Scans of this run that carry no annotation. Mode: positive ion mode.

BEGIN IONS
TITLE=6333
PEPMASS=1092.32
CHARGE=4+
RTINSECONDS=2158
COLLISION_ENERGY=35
805.47 23
910.11 35
978.28 62
1193.24 49
1284.58 22
1336.86 44
1392.82 100
1402.31 39
1608.21 26
1859.80 23
END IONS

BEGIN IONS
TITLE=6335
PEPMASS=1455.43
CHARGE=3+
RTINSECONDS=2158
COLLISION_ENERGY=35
830.47 48
1110.57 40
1309.92 46
1393.22 100
1438.44 46
END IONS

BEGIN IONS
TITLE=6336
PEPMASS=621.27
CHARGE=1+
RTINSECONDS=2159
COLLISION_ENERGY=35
533.25 6
561.22 100
562.20 5
589.13 8
593.29 29
END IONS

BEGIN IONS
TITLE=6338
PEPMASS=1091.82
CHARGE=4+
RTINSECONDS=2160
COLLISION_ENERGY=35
1063.62 95
1064.73 38
1074.76 31
1120.18 34
1313.38 34
1353.49 100
1362.05 44
1467.19 30
1788.27 49
1860.82 33
END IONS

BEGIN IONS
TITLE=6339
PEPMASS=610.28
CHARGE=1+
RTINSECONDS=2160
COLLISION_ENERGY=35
195.12 19
236.16 9
365.29 14
368.25 10
397.25 100
398.32 23
436.16 12
448.15 96
449.27 22
577.22 23
END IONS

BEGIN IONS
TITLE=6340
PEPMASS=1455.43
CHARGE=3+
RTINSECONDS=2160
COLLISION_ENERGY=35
635.34 100
1366.00 34
1387.85 57
1506.85 67
END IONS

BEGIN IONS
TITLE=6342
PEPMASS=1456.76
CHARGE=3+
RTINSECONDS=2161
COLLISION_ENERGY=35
908.52 39
942.28 34
1121.40 42
1187.58 100
1361.20 63
1402.38 51
1412.62 40
1547.13 49
1581.42 49
1648.77 39
END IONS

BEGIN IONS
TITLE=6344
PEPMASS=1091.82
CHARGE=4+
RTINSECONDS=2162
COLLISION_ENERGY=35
1033.69 43
1048.59 42
1058.98 100
1191.87 91
1280.63 35
1335.51 29
1356.28 31
1392.79 62
1573.08 56
1658.34 53
END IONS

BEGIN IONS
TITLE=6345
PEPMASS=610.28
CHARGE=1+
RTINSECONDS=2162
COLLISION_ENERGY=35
195.09 20
236.12 10
365.26 15
368.19 12
397.24 99
398.32 25
436.13 11
448.15 100
449.19 26
577.22 26
END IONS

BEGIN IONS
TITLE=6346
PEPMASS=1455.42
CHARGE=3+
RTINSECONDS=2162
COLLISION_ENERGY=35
1052.35 27
1411.96 100
1562.89 12
END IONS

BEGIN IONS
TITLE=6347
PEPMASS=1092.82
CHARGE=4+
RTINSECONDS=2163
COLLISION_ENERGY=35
1022.23 36
1059.02 100
1105.59 46
1143.19 60
1192.55 82
1221.64 72
1314.18 59
1362.93 56
1393.10 74
1412.04 66
END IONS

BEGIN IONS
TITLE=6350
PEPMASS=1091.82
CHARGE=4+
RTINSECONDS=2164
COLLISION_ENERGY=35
633.88 65
726.60 56
1034.44 75
1049.31 51
1059.02 77
1064.42 100
1074.50 44
1337.24 50
1648.97 43
1999.19 40
END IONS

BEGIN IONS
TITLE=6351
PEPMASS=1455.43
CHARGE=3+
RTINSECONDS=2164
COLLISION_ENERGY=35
938.03 35
1033.58 28
1126.68 18
1129.18 58
1310.66 23
1341.66 14
1393.76 87
1417.47 26
1769.99 46
1903.11 100
END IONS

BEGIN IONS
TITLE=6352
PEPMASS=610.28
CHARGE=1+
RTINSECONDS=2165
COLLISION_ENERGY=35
195.08 19
236.17 9
365.19 14
368.17 12
397.22 100
398.22 23
436.15 15
448.22 98
449.22 23
577.21 22
END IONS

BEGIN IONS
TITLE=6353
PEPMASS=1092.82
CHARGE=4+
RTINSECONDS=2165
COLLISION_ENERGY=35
1011.33 19
1059.14 100
1105.67 34
1143.06 47
1192.35 52
1221.24 26
1313.88 57
1362.97 46
1392.84 29
1411.98 22
END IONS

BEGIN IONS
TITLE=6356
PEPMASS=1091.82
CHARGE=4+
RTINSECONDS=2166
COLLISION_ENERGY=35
637.54 57
641.25 42
837.93 46
950.25 51
1059.18 100
1064.25 99
1105.29 87
1313.48 87
1392.82 66
1648.91 56
END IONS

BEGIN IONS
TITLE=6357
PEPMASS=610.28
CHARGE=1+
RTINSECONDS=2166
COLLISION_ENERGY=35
195.07 16
365.22 13
368.12 11
397.19 94
398.21 25
436.25 11
448.18 100
449.28 21
577.27 24
578.23 9
END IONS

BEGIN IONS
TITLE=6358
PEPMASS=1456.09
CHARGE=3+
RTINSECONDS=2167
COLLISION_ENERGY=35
1192.37 79
1649.21 100
END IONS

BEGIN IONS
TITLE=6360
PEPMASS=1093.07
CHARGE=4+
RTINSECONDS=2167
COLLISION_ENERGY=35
1049.11 28
1059.28 99
1143.49 100
1192.27 27
1221.48 71
1280.05 21
1313.85 95
1362.98 87
1393.21 44
1412.26 26
END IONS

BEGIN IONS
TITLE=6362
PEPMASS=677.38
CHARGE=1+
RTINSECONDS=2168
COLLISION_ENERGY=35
379.01 44
415.28 16
465.15 22
543.60 18
545.13 14
561.21 23
577.51 32
601.32 37
602.84 16
617.24 100
END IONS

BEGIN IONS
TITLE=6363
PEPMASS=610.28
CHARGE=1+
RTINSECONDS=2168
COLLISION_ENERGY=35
195.15 16
236.14 8
365.17 12
397.22 95
398.27 26
436.23 11
448.21 100
449.26 25
577.25 22
578.23 10
END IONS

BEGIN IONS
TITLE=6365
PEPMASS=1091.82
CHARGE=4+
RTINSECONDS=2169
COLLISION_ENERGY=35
928.96 30
1011.22 31
1054.77 49
1105.44 55
1143.11 34
1220.83 32
1313.73 49
1362.76 100
1384.50 31
1393.30 81
END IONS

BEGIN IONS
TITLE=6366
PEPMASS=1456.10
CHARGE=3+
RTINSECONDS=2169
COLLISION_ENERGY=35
445.05 72
1221.27 28
1713.40 100
1807.18 22
END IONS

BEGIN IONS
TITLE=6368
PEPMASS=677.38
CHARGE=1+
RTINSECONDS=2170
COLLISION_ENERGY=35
343.67 54
417.11 100
422.22 69
457.11 79
498.07 100
566.53 32
645.00 83
659.10 93
END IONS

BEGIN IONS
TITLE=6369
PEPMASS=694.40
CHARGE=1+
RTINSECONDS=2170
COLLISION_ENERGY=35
243.61 53
253.03 58
324.90 22
335.23 55
353.19 67
497.52 63
513.85 100
514.89 43
646.51 51
676.15 34
END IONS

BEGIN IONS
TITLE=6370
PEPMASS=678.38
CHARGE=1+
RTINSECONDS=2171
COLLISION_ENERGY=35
245.36 3
257.36 4
280.99 8
339.65 9
537.38 100
546.18 8
598.93 10
650.26 3
661.83 3
END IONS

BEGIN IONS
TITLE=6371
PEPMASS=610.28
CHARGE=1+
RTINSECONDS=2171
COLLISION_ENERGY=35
195.07 18
365.20 17
368.13 12
397.23 94
398.18 25
436.16 12
448.21 100
449.23 24
577.27 24
578.26 9
END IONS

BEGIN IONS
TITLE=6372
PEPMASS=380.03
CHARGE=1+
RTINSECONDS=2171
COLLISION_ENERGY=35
310.13 13
311.21 48
311.99 100
END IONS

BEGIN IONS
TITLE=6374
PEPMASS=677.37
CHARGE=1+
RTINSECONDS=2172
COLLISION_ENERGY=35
528.14 100
END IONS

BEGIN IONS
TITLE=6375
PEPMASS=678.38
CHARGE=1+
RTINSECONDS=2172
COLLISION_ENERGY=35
259.13 5
354.44 9
460.20 3
498.43 5
537.28 100
537.90 4
642.16 3
660.32 11
END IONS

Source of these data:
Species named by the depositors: Spinacia oleracea
Mass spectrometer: LTQ-FT (Thermo Fisher Scientific)
This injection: cultivar: Kanaji; tissue: leaf; treatment: UV cut film
